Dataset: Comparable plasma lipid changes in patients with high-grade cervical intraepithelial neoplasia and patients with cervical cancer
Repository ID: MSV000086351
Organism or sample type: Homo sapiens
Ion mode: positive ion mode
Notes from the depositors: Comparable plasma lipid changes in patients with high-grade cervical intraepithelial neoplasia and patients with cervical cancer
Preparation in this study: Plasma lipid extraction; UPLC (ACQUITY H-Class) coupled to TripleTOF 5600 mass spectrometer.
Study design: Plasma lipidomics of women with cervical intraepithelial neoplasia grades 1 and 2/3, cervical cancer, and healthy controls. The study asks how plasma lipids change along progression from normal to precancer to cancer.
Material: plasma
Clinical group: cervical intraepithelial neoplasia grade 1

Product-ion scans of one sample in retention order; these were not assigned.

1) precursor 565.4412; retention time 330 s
120.9792(5)  133.0831(5)  480.1450(5)  480.8047(5)  482.8143(5)  489.7466(5)  498.8372(5)  503.9054(5)  505.0955(5)  507.0502(5)  565.4404(100)

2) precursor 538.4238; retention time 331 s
281.0434(20)  283.0437(15)  521.1423(25)  538.4198(100)  538.4263(95)

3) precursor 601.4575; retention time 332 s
274.1765(4)  313.3311(4)  543.4341(4)  557.1121(4)  557.7927(4)  558.2800(4)  583.9364(4)  601.4510(100)  601.4614(56)

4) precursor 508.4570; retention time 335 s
491.4138(18)  491.4232(42)  491.4326(29)  491.4389(31)  491.4452(24)  508.4503(53)  508.4598(100)

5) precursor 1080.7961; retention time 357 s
175.1847(6)  974.7583(6)  974.9039(6)  976.9254(6)  997.9252(6)  1018.6387(6)  1059.2412(12)  1080.7968(77)  1080.8060(100)

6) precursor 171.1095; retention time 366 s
55.0554(24)  55.0596(24)  72.0450(49)  72.0534(49)  89.0671(24)  89.0711(76)  171.1076(100)  171.1131(76)

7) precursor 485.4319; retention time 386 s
59.0644(24)  59.0742(11)  485.4285(100)  485.4378(94)

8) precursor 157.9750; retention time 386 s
54.9903(9)  85.9453(6)  97.9982(6)  98.9741(100)  98.9783(56)  98.9825(29)  116.9480(6)  157.9758(14)

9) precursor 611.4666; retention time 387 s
356.0676(33)  431.3966(33)  432.3802(51)  432.3979(67)  611.4713(100)

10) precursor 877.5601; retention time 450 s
599.4910(10)  600.4807(14)  600.4911(17)  600.4980(27)  600.5084(34)  600.5188(29)  600.5258(17)  860.5187(24)  860.5311(39)  860.5477(27)  877.5538(95)  877.5663(100)

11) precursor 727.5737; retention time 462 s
727.3885(8)  727.4380(8)  727.5181(28)  727.5295(20)  727.5448(49)  727.5524(57)  727.5638(74)  727.5753(100)  727.5829(62)  727.5943(37)  727.6019(33)  727.6096(28)  727.6476(8)  727.8687(4)  727.9183(4)  728.0098(4)

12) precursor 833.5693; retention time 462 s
775.5605(16)  833.5615(53)  833.5778(100)

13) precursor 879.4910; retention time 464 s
601.5239(21)  602.5084(31)  602.5154(36)  602.5258(42)  602.5396(26)  862.5388(52)  862.5513(31)  879.4807(74)  879.4891(37)  879.5016(100)

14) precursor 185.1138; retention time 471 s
69.0756(5)  70.0643(5)  84.0798(19)  143.0794(9)  185.1109(57)  185.1166(100)

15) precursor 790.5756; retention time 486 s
221.1344(6)  404.3783(13)  778.5309(13)  790.5655(74)  790.5734(100)  790.5814(81)

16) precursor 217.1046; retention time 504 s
98.9744(11)  111.1219(7)  158.0101(37)  158.0172(30)  173.0838(7)  199.1033(7)  199.1711(11)  217.1025(100)

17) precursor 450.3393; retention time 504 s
59.0636(38)  60.0689(6)  450.3357(100)  450.3447(100)

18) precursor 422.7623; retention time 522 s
158.9993(5)  300.9937(11)  362.9054(11)  367.1814(17)  367.1922(50)  367.2030(39)  368.1838(11)  422.7585(100)  422.7672(89)

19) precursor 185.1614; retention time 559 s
58.0647(9)  84.0803(18)  84.0842(28)  126.0879(18)  143.0818(18)  170.0932(18)  185.1579(28)  185.1637(100)

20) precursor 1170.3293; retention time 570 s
758.5837(7)  1161.8160(7)  1170.3124(65)  1170.3220(62)  1170.3365(100)

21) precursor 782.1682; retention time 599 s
775.5771(100)  775.6046(80)  776.5729(39)

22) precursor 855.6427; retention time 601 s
797.5640(77)  797.5720(87)  797.5800(58)  797.5919(62)  797.5999(33)  855.6356(100)  855.6479(77)

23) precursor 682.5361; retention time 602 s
109.1055(4)  337.2637(9)  337.2715(18)  337.2792(18)  385.2863(9)  665.5049(14)  682.5283(100)  682.5394(50)

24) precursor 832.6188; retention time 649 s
760.5754(13)  787.6039(13)  832.6194(100)

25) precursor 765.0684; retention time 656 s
764.5638(9)  764.5795(26)  764.5873(13)  764.5951(17)  764.6029(26)  764.6185(17)  765.0366(17)  765.0483(48)  765.0601(48)  765.0679(100)  765.0797(78)  765.0914(39)  765.5369(26)  765.5486(35)  765.5565(52)

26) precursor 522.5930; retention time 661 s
145.1240(5)  265.1616(5)  381.2401(5)  384.7656(5)  449.3800(5)  464.2581(5)  475.4980(5)  504.1126(5)  505.3029(5)  520.9595(5)  522.5861(58)  522.5926(100)

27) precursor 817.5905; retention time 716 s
817.4930(7)  817.5132(11)  817.5254(19)  817.5375(15)  817.5455(23)  817.5577(42)  817.5739(85)  817.5981(73)  817.6102(100)  817.6304(42)  817.6425(34)  817.6506(34)  817.6627(26)  817.6749(15)  817.6910(7)  817.8688(4)  818.0466(4)

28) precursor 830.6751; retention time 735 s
772.6005(31)  772.6201(18)  772.6359(27)  830.6678(100)  830.6841(78)

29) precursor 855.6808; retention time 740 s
796.6464(10)  797.6118(95)  797.6237(95)  797.6317(86)  797.6437(76)  855.6768(99)  855.6851(100)  855.6933(89)

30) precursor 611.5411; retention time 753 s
263.2366(17)  313.2691(17)  314.2802(17)  576.4874(17)  576.5009(22)  576.5111(28)  594.5210(11)  611.5424(83)  611.5494(100)

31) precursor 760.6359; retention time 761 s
760.2394(11)  760.4576(33)  760.4692(44)  760.4810(17)  760.5355(22)  760.5550(17)  760.5628(27)  760.5706(38)  760.5784(33)  760.5862(38)  760.6057(72)  760.6290(83)  760.6446(100)  760.6524(55)  760.6680(33)  761.0148(11)

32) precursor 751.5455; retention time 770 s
249.1081(4)  565.2352(4)  582.7113(4)  588.5341(4)  616.3481(4)  658.6224(4)  691.4970(4)  700.1735(4)  707.7684(4)  719.0406(4)  720.4468(4)  720.6213(4)  720.7275(4)  751.5427(100)

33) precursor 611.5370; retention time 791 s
222.2327(4)  355.0613(9)  611.5351(74)  611.5421(100)

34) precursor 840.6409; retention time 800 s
184.0801(2)  840.6370(100)  840.6493(64)

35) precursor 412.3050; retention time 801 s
59.0666(7)  403.3014(14)  412.3060(100)

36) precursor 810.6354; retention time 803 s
184.0627(2)  810.6243(100)  810.6323(76)

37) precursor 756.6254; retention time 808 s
576.5552(26)  738.5931(26)  738.6085(46)  738.6162(59)  738.6277(65)  738.6354(39)  738.6469(20)  756.6262(100)

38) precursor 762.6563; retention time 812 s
184.0707(5)  700.7831(5)  701.1534(5)  762.6535(100)

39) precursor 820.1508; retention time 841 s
819.6436(19)  820.1291(100)  820.1494(81)  820.1655(57)  820.1777(38)  820.1979(19)  820.4811(19)  820.5095(19)  820.5378(19)  820.5905(19)  820.6188(19)  820.6349(29)  820.6471(34)

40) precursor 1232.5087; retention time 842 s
813.6767(10)  814.6685(10)  814.6967(26)  815.6971(26)  836.6724(21)  1232.4985(100)  1232.5085(74)  1232.5234(90)

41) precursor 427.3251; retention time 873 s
185.1127(17)  297.2390(10)  344.9790(7)  418.3324(7)  427.3241(100)  427.3300(72)

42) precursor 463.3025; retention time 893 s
179.0277(21)  341.0099(16)  342.0204(16)  430.0803(16)  430.0920(21)  446.1081(31)  446.1140(47)  446.1230(100)  446.1290(47)  446.1379(53)  463.3045(63)

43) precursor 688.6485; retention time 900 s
646.6666(22)  688.6526(100)

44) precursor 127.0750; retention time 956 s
55.0523(5)  69.0324(22)  85.0388(15)  85.0415(22)  85.0701(11)  127.0715(31)  127.0747(100)

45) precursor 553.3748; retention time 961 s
493.2400(11)  535.5265(11)  536.4358(11)  553.3746(100)  553.3812(66)

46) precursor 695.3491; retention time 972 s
695.2146(9)  695.2518(8)  695.3003(8)  695.3226(17)  695.3412(100)  695.3487(56)  695.3561(66)  695.3748(52)  695.3897(26)  695.3972(22)  695.4232(13)  695.4977(8)  695.5611(8)  695.5760(8)  695.6319(8)  695.6990(8)

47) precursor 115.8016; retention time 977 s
72.0846(5)  74.0982(100)

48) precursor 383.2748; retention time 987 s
301.1356(73)  301.1454(100)  301.2116(12)

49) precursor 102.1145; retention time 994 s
58.0684(21)  60.0478(100)  60.0861(68)  74.0979(43)

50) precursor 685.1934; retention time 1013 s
684.9216(9)  685.1028(13)  685.1546(18)  685.1841(63)  685.1953(96)  685.2026(96)  685.2175(100)  685.2396(37)  685.3876(28)  685.4394(23)  685.4911(13)  685.5392(23)  685.5541(23)  685.5688(28)  685.5800(23)

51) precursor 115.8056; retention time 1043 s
72.0807(7)  74.0991(100)  88.1120(3)

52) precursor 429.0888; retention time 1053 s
59.0632(55)  429.0850(100)

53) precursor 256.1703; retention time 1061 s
84.0813(8)  127.0858(11)  133.0866(11)  195.1238(11)  196.9200(8)  214.1520(11)  221.1912(8)  239.1376(20)  239.1441(80)  239.1485(88)  239.1529(100)  256.1690(58)

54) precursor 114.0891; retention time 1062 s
58.0698(9)  68.0544(9)  69.0100(9)  69.0723(9)  69.0770(9)  70.0054(9)  71.0650(9)  72.0858(9)  79.0530(9)  86.0975(9)  114.0858(46)  114.0888(100)

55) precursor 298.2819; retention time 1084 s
59.0623(5)  164.9196(11)  192.1843(11)  248.2440(22)  253.9305(11)  266.2547(33)  280.0826(5)  281.0813(5)  281.1358(5)  281.1619(5)  281.1903(5)  298.2805(100)  298.2854(50)

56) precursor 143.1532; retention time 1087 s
55.0678(9)  84.0785(28)  101.1050(46)  101.1093(63)  102.0920(18)  143.1504(91)  143.1538(100)

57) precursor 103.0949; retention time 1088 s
60.0469(20)  60.0513(10)  60.0819(15)  60.0885(10)  60.0929(10)  61.0462(10)  61.0507(34)  61.0551(10)  61.0871(10)  103.0940(95)  103.0969(100)

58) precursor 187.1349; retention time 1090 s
60.0852(12)  81.0719(12)  83.0892(12)  88.0248(50)  101.0655(12)  101.1095(12)  101.9266(12)  104.9905(12)  104.9992(12)  127.0762(12)  127.0890(12)  128.0864(12)  128.9514(38)  145.0911(24)  145.0979(50)  169.9711(12)  187.1333(100)

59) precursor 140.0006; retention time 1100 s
54.9842(3)  54.9905(6)  54.9947(6)  58.0720(6)  58.0806(6)  98.0698(15)  98.9308(6)  98.9743(100)  98.9785(81)  99.0024(3)  99.0938(6)  122.0963(3)  140.0004(40)

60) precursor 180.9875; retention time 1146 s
98.9758(72)  139.0892(9)  139.9971(48)  140.0021(100)  140.0055(52)  140.0088(24)

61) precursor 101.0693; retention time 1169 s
56.9958(16)  58.0750(16)  59.0503(16)  59.0622(100)  59.0687(16)  60.0468(33)  60.0512(16)  60.0797(16)  73.9935(16)  83.0041(33)  101.0683(51)

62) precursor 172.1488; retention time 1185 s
70.0658(100)  113.0725(100)  127.0908(100)  155.0685(100)
